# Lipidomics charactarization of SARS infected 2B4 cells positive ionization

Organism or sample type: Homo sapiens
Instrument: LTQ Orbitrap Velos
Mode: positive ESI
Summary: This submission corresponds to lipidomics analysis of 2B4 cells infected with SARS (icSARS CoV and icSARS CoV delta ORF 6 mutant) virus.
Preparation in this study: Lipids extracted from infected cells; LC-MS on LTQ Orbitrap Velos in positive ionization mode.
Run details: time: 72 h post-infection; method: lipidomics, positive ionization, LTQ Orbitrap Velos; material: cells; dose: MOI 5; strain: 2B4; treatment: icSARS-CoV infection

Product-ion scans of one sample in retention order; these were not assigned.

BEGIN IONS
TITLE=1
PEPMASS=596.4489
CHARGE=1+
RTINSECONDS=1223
140.9734 3
237.0582 8
281.1012 21
293.2087 4
337.1680 100
414.2415 31
455.3172 4
578.3406 9
579.3179 4
END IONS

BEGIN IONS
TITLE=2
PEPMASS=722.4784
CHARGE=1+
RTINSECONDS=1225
177.0169 100
291.1635 6
309.0889 3
335.2236 3
662.4810 11
704.5369 5
705.4719 47
END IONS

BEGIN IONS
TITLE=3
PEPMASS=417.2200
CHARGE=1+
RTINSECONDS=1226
119.0457 47
120.0377 31
129.0125 49
157.0544 19
288.2382 16
297.0909 18
329.1724 15
361.1579 100
389.2398 52
399.2448 81
END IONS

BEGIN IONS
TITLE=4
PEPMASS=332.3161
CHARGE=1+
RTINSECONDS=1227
74.0739 7
122.0434 100
240.2453 10
261.1118 13
262.1213 4
270.2511 7
284.2607 88
296.2624 4
313.2294 5
314.2753 66
END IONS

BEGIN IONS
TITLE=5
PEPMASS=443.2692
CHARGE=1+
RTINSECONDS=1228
270.3154 4
288.2846 11
316.2413 4
369.2143 4
386.2020 7
387.1961 100
388.2039 6
424.3208 5
425.3019 39
426.3335 4
END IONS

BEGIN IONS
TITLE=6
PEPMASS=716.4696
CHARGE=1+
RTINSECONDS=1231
475.1714 5
531.1974 30
569.4177 16
587.2798 100
625.3665 5
643.3331 12
657.3822 6
698.4025 9
699.4672 19
716.4713 7
END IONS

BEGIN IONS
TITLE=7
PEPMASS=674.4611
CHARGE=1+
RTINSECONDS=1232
475.2935 24
545.3331 64
576.4193 11
583.3762 22
601.3287 100
615.4745 9
618.3346 12
639.4904 33
656.5299 82
657.4660 95
END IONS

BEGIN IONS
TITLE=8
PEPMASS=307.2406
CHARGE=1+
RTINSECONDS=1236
145.0699 20
195.0839 17
201.1588 67
249.2133 3
251.0740 100
251.7469 4
289.2067 6
END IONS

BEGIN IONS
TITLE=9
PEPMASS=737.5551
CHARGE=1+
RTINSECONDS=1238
263.2863 29
472.3157 16
552.6019 16
639.5085 26
681.4677 40
693.5319 17
701.3663 12
702.4713 10
719.5370 100
720.5724 64
END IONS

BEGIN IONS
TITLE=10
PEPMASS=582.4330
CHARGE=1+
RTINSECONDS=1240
281.1386 10
397.3760 22
477.4350 7
496.4171 44
497.3823 8
525.2612 6
526.2180 31
527.2548 5
564.4029 100
565.4183 7
END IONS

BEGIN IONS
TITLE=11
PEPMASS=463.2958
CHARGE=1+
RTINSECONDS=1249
351.1785 4
389.2428 63
407.2585 100
445.2872 53
END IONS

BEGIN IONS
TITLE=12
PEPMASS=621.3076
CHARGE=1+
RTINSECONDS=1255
565.2746 100
566.2535 17
END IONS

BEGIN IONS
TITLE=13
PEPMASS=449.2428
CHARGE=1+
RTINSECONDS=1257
375.2962 4
391.3434 4
392.2618 8
393.1646 100
394.2610 7
403.2099 15
413.2975 19
430.3836 7
431.3370 37
432.2751 8
END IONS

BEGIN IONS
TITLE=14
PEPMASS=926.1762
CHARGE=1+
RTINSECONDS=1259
339.9645 10
552.1483 100
570.1229 12
665.5123 4
909.1058 10
END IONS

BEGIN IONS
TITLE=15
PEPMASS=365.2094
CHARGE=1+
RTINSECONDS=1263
253.0965 11
295.1458 4
307.1334 8
308.1245 20
309.1604 100
327.2286 4
329.3712 9
337.2871 9
347.2650 51
348.3385 10
END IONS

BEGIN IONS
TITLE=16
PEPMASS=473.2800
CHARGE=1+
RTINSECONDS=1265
311.1344 31
323.1198 6
389.2054 100
389.8373 4
399.1756 7
417.2172 25
455.2757 23
END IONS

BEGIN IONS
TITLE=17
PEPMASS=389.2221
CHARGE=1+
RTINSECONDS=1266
129.0349 18
270.2225 11
298.2655 29
315.1807 20
332.2633 77
333.1723 100
353.2163 9
370.2599 20
371.2355 55
389.2216 61
END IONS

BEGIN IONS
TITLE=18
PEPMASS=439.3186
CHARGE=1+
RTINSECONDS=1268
233.1131 60
327.1882 16
353.2316 24
365.1743 92
383.2151 100
397.1976 26
403.2948 15
420.2797 30
421.2807 92
439.3160 51
END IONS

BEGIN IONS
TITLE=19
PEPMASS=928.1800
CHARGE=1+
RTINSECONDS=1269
340.0023 13
342.0717 8
552.1586 73
553.1472 24
554.1765 100
570.2114 9
572.1597 17
667.5831 16
910.5460 15
911.1829 27
END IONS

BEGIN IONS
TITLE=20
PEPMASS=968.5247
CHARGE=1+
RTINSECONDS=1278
289.1733 7
419.2870 15
493.3257 6
573.3015 23
703.4081 100
817.4904 11
835.5422 7
857.5563 35
950.7455 18
951.6346 40
END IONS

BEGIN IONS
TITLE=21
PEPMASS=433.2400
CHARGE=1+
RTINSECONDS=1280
320.8832 13
322.9155 10
333.3059 9
359.1304 16
363.2297 12
377.2145 100
397.3070 10
405.3805 5
415.2821 46
416.2282 29
END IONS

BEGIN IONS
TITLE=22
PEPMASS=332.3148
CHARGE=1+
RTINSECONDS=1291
122.0195 100
240.2653 11
270.2231 10
271.2457 7
275.1593 9
276.2415 8
284.2528 67
313.2533 10
314.2691 75
315.2302 16
END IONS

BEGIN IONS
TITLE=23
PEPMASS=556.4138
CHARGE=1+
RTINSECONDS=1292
104.0702 4
115.0749 4
197.0800 10
241.1060 4
270.2778 100
297.1685 30
374.2153 5
556.4139 24
END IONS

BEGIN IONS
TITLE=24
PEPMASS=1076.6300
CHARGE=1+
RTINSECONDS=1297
265.1179 8
549.3586 15
550.3230 20
551.3429 10
833.5115 14
834.4843 42
835.4844 100
1041.6272 5
1058.5762 7
1059.7119 18
END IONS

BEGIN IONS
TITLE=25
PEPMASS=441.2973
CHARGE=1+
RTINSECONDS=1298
195.0752 33
231.1013 74
315.1271 52
329.1678 59
367.2206 16
368.2296 100
385.2246 70
423.2883 32
424.2776 18
441.2949 22
END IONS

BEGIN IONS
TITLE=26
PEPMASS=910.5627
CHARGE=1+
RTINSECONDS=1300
283.0613 18
509.2842 13
649.6069 18
650.5718 100
725.4464 14
781.4988 28
819.4925 14
837.4395 19
875.7377 14
892.6630 22
END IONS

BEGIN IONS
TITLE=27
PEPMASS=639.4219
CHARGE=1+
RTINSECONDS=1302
298.3510 5
323.2645 5
324.3030 23
498.4182 5
527.2562 6
582.2784 18
583.2843 100
584.3115 8
621.3542 32
622.4515 11
END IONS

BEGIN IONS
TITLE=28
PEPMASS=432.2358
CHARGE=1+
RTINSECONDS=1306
147.0058 21
171.0577 20
172.0545 16
273.1668 50
320.8475 12
361.2554 19
369.2875 8
376.2114 15
414.2470 29
415.2399 100
END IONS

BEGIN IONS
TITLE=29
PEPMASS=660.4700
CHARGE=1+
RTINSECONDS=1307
184.0725 47
251.1266 100
252.1299 93
253.1324 36
307.1888 65
308.1923 95
309.1951 49
400.1819 33
401.1844 28
513.3105 24
END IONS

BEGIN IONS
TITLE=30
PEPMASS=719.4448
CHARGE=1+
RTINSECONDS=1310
368.1482 3
478.1653 5
488.2812 20
516.2474 12
534.2074 18
544.3291 100
590.1550 4
600.3961 18
656.4371 9
END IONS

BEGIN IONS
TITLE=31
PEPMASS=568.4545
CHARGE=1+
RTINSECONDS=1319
195.0934 37
225.0460 23
281.1283 100
309.1811 12
358.2019 83
386.2333 10
520.4233 5
524.4464 8
550.4515 87
551.4336 20
END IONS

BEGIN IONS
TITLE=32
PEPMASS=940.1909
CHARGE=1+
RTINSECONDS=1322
339.9635 9
566.1494 100
566.8561 5
584.1550 13
923.1797 11
END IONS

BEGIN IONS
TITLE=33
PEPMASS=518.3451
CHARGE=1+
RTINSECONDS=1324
262.3033 18
389.0430 16
445.2440 34
459.2696 21
461.2920 15
462.2815 37
472.2643 24
483.3681 25
500.4381 100
501.3717 57
END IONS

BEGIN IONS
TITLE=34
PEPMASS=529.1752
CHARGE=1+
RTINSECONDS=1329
155.0435 7
339.9711 8
387.2444 10
388.2871 7
455.3179 16
456.3272 4
473.2850 50
510.4901 12
511.5045 35
512.1824 100
END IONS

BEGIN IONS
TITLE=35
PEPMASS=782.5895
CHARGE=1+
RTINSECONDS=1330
183.9882 100
315.1489 20
408.4794 17
445.2422 35
641.5033 19
723.5076 84
726.4726 36
747.6549 16
764.5220 57
765.4971 38
END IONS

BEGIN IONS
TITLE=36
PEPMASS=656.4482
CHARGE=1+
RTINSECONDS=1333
259.0838 48
274.0400 7
377.2417 7
471.1848 14
527.2949 17
565.3690 26
583.2991 89
621.4249 89
638.6291 22
639.4278 100
END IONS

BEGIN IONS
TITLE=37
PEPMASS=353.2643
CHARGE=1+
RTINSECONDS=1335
241.1443 9
271.1137 36
279.2242 11
297.1426 100
309.2234 11
317.2723 8
325.2250 22
335.2498 66
336.3384 14
353.2603 54
END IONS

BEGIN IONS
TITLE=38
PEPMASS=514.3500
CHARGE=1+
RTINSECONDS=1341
270.2318 29
271.2169 7
288.3149 9
441.2679 100
443.3854 9
458.3727 10
495.5178 10
496.5824 22
497.3459 38
505.5660 8
END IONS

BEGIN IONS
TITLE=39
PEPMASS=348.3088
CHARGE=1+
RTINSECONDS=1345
151.0316 71
152.0547 28
260.1723 30
277.1695 28
278.1245 100
286.3368 18
291.1584 25
292.2229 80
330.2367 81
331.2298 58
END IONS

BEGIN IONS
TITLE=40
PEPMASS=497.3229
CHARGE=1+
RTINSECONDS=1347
183.9868 8
342.2711 6
367.3182 9
381.2338 9
441.2316 100
442.3147 11
451.3471 10
461.2161 10
479.3450 84
480.4477 11
END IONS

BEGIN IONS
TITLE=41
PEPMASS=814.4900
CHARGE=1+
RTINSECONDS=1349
549.3261 44
573.3774 6
627.5524 3
628.5665 5
629.5574 100
699.4553 4
754.5906 3
796.5619 14
797.5012 58
END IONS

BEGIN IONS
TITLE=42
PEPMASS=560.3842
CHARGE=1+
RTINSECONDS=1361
291.1790 6
343.2232 14
417.1985 24
419.3184 7
446.4249 6
490.4898 8
504.3779 12
525.4185 9
542.4301 44
543.3681 100
END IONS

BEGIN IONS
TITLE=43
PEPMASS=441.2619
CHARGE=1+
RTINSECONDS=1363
288.2550 9
315.1447 20
329.1920 10
339.1932 4
367.1923 5
385.1823 100
395.2983 4
413.3043 4
423.2785 25
424.2620 3
END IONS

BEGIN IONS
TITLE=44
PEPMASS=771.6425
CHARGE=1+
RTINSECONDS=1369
184.0248 8
408.3399 5
586.6290 6
599.6230 5
630.5735 6
673.5778 5
736.4705 7
753.5400 31
754.5986 100
755.5716 5
END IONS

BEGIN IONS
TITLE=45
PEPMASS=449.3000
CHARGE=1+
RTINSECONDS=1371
239.0823 14
337.1595 9
393.2124 90
407.2620 9
413.2757 11
419.2410 8
421.2744 20
431.3045 23
432.2939 13
449.2996 100
END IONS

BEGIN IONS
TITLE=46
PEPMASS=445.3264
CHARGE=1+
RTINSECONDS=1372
288.2591 5
345.2291 100
389.2158 24
415.3300 13
427.3022 23
429.0992 8
END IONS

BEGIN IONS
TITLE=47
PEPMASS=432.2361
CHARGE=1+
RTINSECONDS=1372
171.0805 60
172.1068 51
315.2138 16
320.9547 19
322.9225 14
329.2552 21
376.2245 35
386.4078 15
414.3178 70
415.2428 100
END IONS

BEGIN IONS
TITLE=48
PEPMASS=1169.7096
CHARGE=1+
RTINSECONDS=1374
302.3242 4
518.5096 7
536.4999 31
698.5757 48
716.5854 10
860.6941 23
878.6010 8
1113.4836 3
1151.7241 100
1152.5811 6
END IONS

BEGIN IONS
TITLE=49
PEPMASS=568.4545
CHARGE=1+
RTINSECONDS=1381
195.0806 23
281.1404 37
310.1580 4
340.1654 3
358.1716 100
358.8171 6
550.4724 8
568.4604 46
END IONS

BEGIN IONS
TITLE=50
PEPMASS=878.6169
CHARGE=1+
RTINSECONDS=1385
282.9549 27
536.5664 18
597.4502 10
619.5003 100
693.6420 5
737.5904 3
791.4730 5
842.7487 4
860.6173 88
861.6195 13
END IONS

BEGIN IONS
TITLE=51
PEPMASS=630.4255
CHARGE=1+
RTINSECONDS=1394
155.0236 6
172.0722 32
341.2614 3
347.1442 10
403.2026 52
459.2707 100
459.8933 4
557.3344 5
574.3734 9
613.4152 39
END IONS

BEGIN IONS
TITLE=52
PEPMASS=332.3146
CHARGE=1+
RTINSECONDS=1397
122.0302 100
270.2588 13
276.2107 11
284.2767 78
290.3179 6
297.2866 7
300.3244 18
313.2611 13
314.2622 80
315.2347 24
END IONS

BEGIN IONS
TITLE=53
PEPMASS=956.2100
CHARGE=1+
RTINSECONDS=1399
340.0099 12
580.1666 58
581.2141 24
582.1983 100
600.2159 14
695.6329 28
696.5717 26
937.7155 8
938.4468 8
939.1555 20
END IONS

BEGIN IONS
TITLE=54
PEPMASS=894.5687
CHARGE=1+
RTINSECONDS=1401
597.2194 9
653.2710 45
691.3845 11
709.3171 100
747.4371 23
764.7901 8
765.4362 74
803.5107 8
821.5093 5
859.5633 6
END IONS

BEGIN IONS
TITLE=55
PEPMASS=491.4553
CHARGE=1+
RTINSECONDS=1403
210.1560 100
227.1770 39
435.1967 12
473.4406 5
474.4217 60
END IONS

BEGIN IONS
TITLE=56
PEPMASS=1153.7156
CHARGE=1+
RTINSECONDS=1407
520.6210 26
682.5878 23
700.6628 8
844.7307 33
845.6459 13
846.7377 7
862.7398 7
1135.0134 10
1135.7368 100
1136.6400 11
END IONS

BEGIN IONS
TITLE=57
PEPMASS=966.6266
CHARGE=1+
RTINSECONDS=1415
592.2721 22
763.4670 42
770.5801 24
781.5935 29
819.5332 49
837.4930 93
875.6785 71
893.5981 57
931.7582 61
948.7933 100
END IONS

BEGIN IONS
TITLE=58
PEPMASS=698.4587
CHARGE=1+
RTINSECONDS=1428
284.2545 11
518.4971 25
520.6202 4
536.5093 11
569.2618 7
607.3923 14
625.3573 100
663.5479 8
680.5584 21
681.4562 54
END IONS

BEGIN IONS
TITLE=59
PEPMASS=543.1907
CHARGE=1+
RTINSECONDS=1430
169.1248 8
288.2422 6
339.9733 9
481.3653 8
482.3508 8
486.3477 14
487.3031 26
524.4977 17
525.5952 54
526.2184 100
END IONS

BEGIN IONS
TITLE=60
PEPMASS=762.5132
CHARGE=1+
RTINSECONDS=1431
184.0090 21
184.9949 5
577.5537 100
637.4553 8
655.4067 5
682.6569 4
744.5025 13
762.5182 4
END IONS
